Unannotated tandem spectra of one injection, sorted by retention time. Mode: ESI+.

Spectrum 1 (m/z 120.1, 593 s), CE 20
74.1: 100%; 102.1: 17%; 118.1: 17%

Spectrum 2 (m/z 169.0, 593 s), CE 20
70.0: 18%; 96.0: 31%; 96.1: 8%; 98.0: 11%; 124.0: 8%; 124.1: 15%; 126.0: 21%; 141.0: 43%; 152.0: 32%; 169.0: 100%

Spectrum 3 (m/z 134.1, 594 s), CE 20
68.1: 40%; 70.1: 100%; 71.1: 79%; 86.1: 66%; 88.1: 44%; 90.1: 26%; 132.1: 16%; 132.1: 18%; 134.1: 11%

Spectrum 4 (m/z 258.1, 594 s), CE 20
90.1: 100%

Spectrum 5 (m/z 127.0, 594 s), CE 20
83.1: 100%

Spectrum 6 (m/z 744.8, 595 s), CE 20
744.3: 100%; 744.8: 100%; 745.3: 47%

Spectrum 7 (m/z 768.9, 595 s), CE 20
768.9: 96%; 769.4: 100%

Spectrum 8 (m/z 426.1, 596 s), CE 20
90.1: 100%

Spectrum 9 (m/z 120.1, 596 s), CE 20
72.1: 2%; 74.1: 100%; 75.1: 4%; 84.0: 8%; 102.1: 12%; 118.1: 3%; 120.1: 4%

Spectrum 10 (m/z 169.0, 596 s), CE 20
69.0: 7%; 70.0: 21%; 95.1: 9%; 96.0: 26%; 98.0: 13%; 124.1: 12%; 126.0: 25%; 141.0: 34%; 152.0: 25%; 169.0: 100%

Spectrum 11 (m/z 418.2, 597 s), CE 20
118.1: 46%; 418.2: 100%

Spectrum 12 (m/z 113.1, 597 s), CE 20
70.1: 100%; 113.1: 100%

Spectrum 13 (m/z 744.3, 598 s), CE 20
744.3: 100%; 744.8: 52%

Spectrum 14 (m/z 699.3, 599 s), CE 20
184.1: 100%

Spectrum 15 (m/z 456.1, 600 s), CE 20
120.1: 100%

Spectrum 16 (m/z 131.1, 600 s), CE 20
68.1: 65%; 70.1: 86%; 71.1: 57%; 86.1: 100%; 86.1: 44%; 88.1: 41%; 90.1: 48%

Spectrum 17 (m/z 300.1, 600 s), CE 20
74.1: 28%; 102.1: 15%; 120.1: 100%; 121.1: 3%; 300.3: 3%

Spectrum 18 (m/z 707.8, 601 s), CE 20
177.1: 65%; 184.1: 45%; 699.3: 100%

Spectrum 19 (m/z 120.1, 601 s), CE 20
74.1: 100%; 75.1: 5%; 84.0: 10%; 102.1: 15%; 120.1: 4%

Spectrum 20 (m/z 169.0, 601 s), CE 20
70.0: 34%; 83.1: 21%; 95.1: 100%; 96.0: 28%; 96.1: 24%; 124.1: 79%; 126.0: 24%; 141.0: 41%; 152.0: 30%; 169.0: 85%

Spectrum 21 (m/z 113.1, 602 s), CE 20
70.1: 53%; 113.1: 100%

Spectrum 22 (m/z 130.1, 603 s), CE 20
72.1: 58%; 84.0: 100%; 86.1: 35%; 86.1: 28%; 90.1: 30%; 114.1: 28%

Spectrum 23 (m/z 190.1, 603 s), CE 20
84.1: 86%; 127.1: 100%

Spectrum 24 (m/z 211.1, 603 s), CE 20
72.1: 80%; 90.1: 68%; 90.1: 91%; 123.0: 63%; 197.1: 100%; 211.1: 55%

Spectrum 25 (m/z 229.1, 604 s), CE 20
70.1: 100%; 114.1: 11%; 132.1: 14%; 229.1: 19%

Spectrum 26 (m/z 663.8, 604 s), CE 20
655.3: 98%; 655.8: 100%

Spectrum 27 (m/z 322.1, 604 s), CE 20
142.1: 100%; 203.1: 50%

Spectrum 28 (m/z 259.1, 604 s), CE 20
81.0: 41%; 114.1: 53%; 127.1: 100%; 142.1: 35%; 159.1: 45%

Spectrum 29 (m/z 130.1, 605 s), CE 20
72.1: 7%; 84.0: 100%; 130.1: 13%

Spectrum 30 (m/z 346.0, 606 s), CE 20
112.1: 75%; 169.1: 88%; 258.0: 48%; 302.0: 100%; 346.0: 60%

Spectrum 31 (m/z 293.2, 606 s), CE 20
84.0: 15%; 101.1: 5%; 130.1: 72%; 131.1: 5%; 147.1: 100%; 148.1: 4%

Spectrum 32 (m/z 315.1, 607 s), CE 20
151.1: 16%; 152.0: 19%; 169.1: 100%

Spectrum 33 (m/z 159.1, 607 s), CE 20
103.0: 100%

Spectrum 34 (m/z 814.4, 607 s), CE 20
147.1: 91%; 814.4: 100%

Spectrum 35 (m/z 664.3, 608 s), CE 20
655.3: 100%; 655.8: 63%

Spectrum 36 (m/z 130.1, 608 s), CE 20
84.0: 100%; 85.0: 5%; 85.1: 5%; 130.1: 13%

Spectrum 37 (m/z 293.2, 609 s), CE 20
84.0: 17%; 101.1: 5%; 130.1: 64%; 131.1: 3%; 147.1: 100%; 148.1: 5%

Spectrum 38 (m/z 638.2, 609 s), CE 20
147.1: 100%; 492.1: 49%; 493.1: 13%; 638.2: 11%

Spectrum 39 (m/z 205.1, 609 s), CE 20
85.0: 100%

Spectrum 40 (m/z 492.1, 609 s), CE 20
130.1: 23%; 147.1: 100%

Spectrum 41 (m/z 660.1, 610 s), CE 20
514.1: 100%

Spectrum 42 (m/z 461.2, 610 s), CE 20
315.1: 100%; 316.1: 41%

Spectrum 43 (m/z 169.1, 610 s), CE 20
83.1: 15%; 96.1: 29%; 109.1: 22%; 124.1: 100%

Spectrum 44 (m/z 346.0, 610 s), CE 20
112.1: 80%; 302.0: 100%

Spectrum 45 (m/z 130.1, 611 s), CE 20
84.0: 100%; 85.0: 4%; 85.1: 5%; 130.1: 12%

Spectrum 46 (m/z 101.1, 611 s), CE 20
84.0: 100%

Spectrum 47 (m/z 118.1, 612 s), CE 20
72.1: 31%; 74.1: 100%; 118.1: 70%

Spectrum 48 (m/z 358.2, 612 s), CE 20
212.1: 100%; 213.1: 7%

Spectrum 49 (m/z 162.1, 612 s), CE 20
103.0: 30%; 162.1: 100%

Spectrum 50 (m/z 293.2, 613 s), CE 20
84.0: 17%; 101.1: 5%; 130.1: 66%; 131.1: 4%; 147.1: 100%; 148.1: 5%

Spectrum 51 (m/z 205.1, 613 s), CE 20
85.0: 100%

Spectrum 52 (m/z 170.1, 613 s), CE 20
83.1: 24%; 95.1: 10%; 96.1: 12%; 109.1: 15%; 124.1: 100%; 125.1: 11%; 170.1: 16%

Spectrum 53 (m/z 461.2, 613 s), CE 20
147.1: 66%; 169.1: 29%; 315.1: 100%

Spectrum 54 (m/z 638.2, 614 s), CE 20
147.1: 100%; 492.1: 58%

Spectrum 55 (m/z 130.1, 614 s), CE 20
84.0: 100%; 85.0: 4%; 85.1: 5%; 130.1: 14%

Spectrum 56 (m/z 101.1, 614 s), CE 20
84.0: 100%

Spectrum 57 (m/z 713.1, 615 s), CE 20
177.0: 43%; 179.0: 44%; 338.1: 100%; 340.1: 85%; 391.1: 36%; 393.1: 40%; 444.1: 37%; 446.1: 61%; 499.1: 55%; 501.1: 36%

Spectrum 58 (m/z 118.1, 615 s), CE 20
70.1: 38%; 72.1: 82%; 72.1: 57%; 74.1: 100%; 76.0: 52%; 101.0: 41%; 118.1: 74%

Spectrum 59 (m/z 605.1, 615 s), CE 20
311.6: 87%; 338.1: 100%

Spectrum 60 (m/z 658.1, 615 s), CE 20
338.1: 100%

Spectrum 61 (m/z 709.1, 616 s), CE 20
177.0: 41%; 179.0: 28%; 336.1: 67%; 338.1: 100%; 340.1: 42%; 391.1: 43%; 444.1: 48%; 446.1: 35%; 497.1: 37%; 499.1: 35%

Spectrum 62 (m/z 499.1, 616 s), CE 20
177.1: 85%; 179.0: 100%

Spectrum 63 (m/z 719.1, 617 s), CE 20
179.0: 25%; 338.1: 32%; 340.1: 100%; 342.1: 95%; 344.0: 38%; 395.1: 35%; 448.1: 46%; 450.1: 37%; 501.1: 38%; 503.1: 40%

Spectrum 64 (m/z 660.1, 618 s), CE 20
338.1: 91%; 340.1: 100%

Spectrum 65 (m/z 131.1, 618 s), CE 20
71.1: 12%; 84.0: 100%; 85.0: 4%; 85.1: 6%; 88.1: 3%

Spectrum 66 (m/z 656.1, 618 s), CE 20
338.1: 100%

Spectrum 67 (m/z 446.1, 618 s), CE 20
177.0: 100%; 179.0: 92%

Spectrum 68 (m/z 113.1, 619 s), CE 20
70.1: 56%; 113.1: 100%

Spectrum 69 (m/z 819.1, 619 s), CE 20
716.1: 100%

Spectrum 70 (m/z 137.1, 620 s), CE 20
92.1: 12%; 94.1: 45%; 137.1: 100%

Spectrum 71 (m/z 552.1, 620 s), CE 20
71.0: 71%; 177.1: 53%; 179.0: 47%; 311.6: 36%; 336.1: 41%; 337.1: 47%; 338.1: 100%; 339.1: 63%; 340.1: 83%; 365.6: 42%

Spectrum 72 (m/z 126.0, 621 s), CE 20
71.1: 36%; 84.0: 100%; 85.1: 27%; 126.0: 57%

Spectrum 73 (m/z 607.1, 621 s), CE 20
338.1: 92%; 339.1: 100%; 340.1: 90%

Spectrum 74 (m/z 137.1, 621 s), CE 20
92.1: 31%; 94.1: 50%; 110.1: 14%; 137.1: 100%

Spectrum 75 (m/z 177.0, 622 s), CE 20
70.1: 100%; 113.1: 49%; 159.1: 46%

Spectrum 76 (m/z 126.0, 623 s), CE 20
71.1: 64%; 84.0: 24%; 85.1: 20%; 108.0: 62%; 126.0: 100%

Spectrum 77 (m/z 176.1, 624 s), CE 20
70.1: 100%; 71.1: 6%; 113.1: 41%; 114.1: 5%; 115.1: 6%; 116.1: 7%; 159.1: 31%; 160.1: 3%

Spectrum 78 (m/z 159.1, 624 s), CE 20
70.1: 100%; 113.1: 28%

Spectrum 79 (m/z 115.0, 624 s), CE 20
70.1: 100%; 113.1: 15%

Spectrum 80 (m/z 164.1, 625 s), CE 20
100.1: 100%; 162.1: 71%

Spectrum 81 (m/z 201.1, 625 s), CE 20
76.0: 63%; 126.0: 100%

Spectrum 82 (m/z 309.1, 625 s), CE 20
130.1: 82%; 147.1: 100%

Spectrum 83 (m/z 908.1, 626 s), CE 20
587.1: 100%; 588.1: 74%; 589.1: 92%; 590.1: 99%; 748.1: 91%

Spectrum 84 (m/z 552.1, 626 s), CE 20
71.0: 31%; 177.0: 40%; 179.0: 48%; 312.6: 27%; 337.1: 27%; 338.1: 100%; 339.1: 34%; 340.1: 71%; 341.1: 27%; 366.6: 26%

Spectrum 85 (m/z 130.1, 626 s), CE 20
68.0: 10%; 71.1: 100%; 72.1: 3%; 74.0: 20%; 84.0: 15%; 85.1: 24%; 87.1: 4%; 88.1: 24%; 113.1: 13%; 130.1: 40%

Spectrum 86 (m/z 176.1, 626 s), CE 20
70.1: 100%; 71.1: 4%; 113.1: 45%; 114.1: 7%; 114.1: 2%; 115.1: 6%; 116.1: 8%; 159.1: 40%; 160.1: 2%

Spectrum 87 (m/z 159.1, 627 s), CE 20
70.1: 100%; 113.1: 32%

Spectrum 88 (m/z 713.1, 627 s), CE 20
177.1: 41%; 179.0: 45%; 338.1: 100%; 340.1: 86%; 391.1: 33%; 393.1: 44%; 444.1: 39%; 446.1: 58%; 499.1: 52%; 501.1: 35%

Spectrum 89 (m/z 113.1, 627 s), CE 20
70.1: 100%; 113.1: 36%

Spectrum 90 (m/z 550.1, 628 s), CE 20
71.0: 43%; 177.0: 33%; 336.1: 39%; 337.1: 33%; 338.1: 100%; 339.1: 34%; 340.1: 33%

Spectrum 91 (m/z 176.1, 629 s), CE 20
70.1: 100%; 71.1: 4%; 113.1: 45%; 114.1: 7%; 114.1: 3%; 115.1: 6%; 116.1: 8%; 159.1: 44%; 160.1: 3%

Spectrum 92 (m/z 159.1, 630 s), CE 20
70.1: 100%; 71.1: 4%; 113.1: 33%; 114.1: 8%; 115.1: 3%; 159.1: 7%

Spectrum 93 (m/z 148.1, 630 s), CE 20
84.0: 100%; 85.0: 2%; 85.1: 4%; 101.1: 2%; 102.1: 11%; 130.1: 25%

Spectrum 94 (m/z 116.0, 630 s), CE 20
70.1: 100%

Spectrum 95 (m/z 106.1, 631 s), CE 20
88.0: 100%

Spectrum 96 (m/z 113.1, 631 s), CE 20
70.1: 100%

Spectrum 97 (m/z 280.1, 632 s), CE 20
72.1: 26%; 84.0: 28%; 84.1: 15%; 118.1: 18%; 130.1: 23%; 133.1: 72%; 148.1: 45%; 216.1: 43%; 244.1: 30%; 262.1: 100%

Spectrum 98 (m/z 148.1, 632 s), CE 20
84.0: 100%; 85.0: 2%; 85.1: 4%; 102.1: 19%; 130.1: 17%; 148.1: 2%

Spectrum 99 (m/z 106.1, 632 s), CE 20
70.0: 91%; 88.0: 100%

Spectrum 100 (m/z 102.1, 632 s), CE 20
84.0: 100%

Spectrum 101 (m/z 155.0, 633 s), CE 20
70.1: 100%

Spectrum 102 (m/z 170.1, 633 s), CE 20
68.1: 8%; 81.0: 8%; 83.1: 25%; 95.1: 6%; 96.1: 18%; 97.1: 11%; 109.1: 11%; 124.1: 100%; 125.1: 10%; 170.1: 17%

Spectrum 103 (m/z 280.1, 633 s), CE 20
72.1: 29%; 84.0: 19%; 87.1: 18%; 118.1: 16%; 130.1: 17%; 133.1: 82%; 148.1: 42%; 216.1: 44%; 244.1: 22%; 262.1: 100%

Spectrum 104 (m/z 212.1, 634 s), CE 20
72.1: 14%; 88.0: 15%; 90.1: 15%; 106.1: 100%; 123.0: 12%; 212.1: 80%

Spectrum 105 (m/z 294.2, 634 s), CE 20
84.0: 29%; 86.1: 13%; 102.1: 20%; 130.1: 34%; 132.1: 10%; 147.1: 8%; 148.1: 100%; 230.1: 22%; 258.1: 15%; 276.2: 50%

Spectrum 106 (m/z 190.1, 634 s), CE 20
84.0: 100%; 130.1: 49%

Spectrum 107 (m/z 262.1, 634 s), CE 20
133.1: 100%

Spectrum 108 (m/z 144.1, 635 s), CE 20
84.0: 100%; 101.1: 3%; 102.1: 5%; 130.1: 30%

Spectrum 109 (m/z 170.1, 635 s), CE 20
83.1: 17%; 96.1: 17%; 97.1: 8%; 109.1: 23%; 124.1: 100%; 125.1: 6%; 125.1: 9%; 170.1: 11%

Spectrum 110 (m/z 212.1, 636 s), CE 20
72.1: 8%; 88.0: 10%; 90.1: 11%; 106.1: 100%; 123.0: 15%; 168.1: 6%; 212.1: 68%

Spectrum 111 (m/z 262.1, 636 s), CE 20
133.1: 100%

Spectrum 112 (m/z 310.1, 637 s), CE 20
97.0: 46%; 106.1: 20%; 114.1: 29%; 130.1: 74%; 133.1: 20%; 147.1: 32%; 273.1: 40%; 274.1: 32%; 291.1: 31%; 292.1: 100%

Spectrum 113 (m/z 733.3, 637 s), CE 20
733.3: 100%

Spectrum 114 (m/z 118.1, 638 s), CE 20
70.1: 57%; 72.1: 57%; 74.1: 33%; 118.1: 100%

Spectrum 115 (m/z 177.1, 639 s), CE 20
70.1: 100%; 71.1: 5%; 113.1: 48%; 114.1: 6%; 114.1: 3%; 115.1: 6%; 116.1: 7%; 159.1: 38%; 160.1: 2%

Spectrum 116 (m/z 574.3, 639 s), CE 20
574.3: 100%

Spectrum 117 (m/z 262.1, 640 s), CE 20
203.1: 89%; 216.1: 79%; 262.1: 100%

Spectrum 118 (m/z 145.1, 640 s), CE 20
84.0: 100%; 85.0: 3%; 102.1: 13%; 130.1: 22%

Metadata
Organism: Homo sapiens
Mass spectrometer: Bruker Impact II QqTOF
Preparation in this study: Serum extracted with methanol and methyl tert-butyl ether, polar phase reconstituted in acetonitrile/water; HILIC (SeQuant ZIC-pHILIC) LC-MS/MS on Bruker Impact II QqTOF, data-dependent acquisition, positive mode.
This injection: clinical group: compensated NAFLD-related cirrhosis; method: HILIC; SeQuant ZIC-pHILIC Column; Bruker Impact II QqTOF; material: serum; chromatography: HILIC; SeQuant ZIC-pHILIC Column
Dataset: Cirrhosis-related metabolomics study
Accession: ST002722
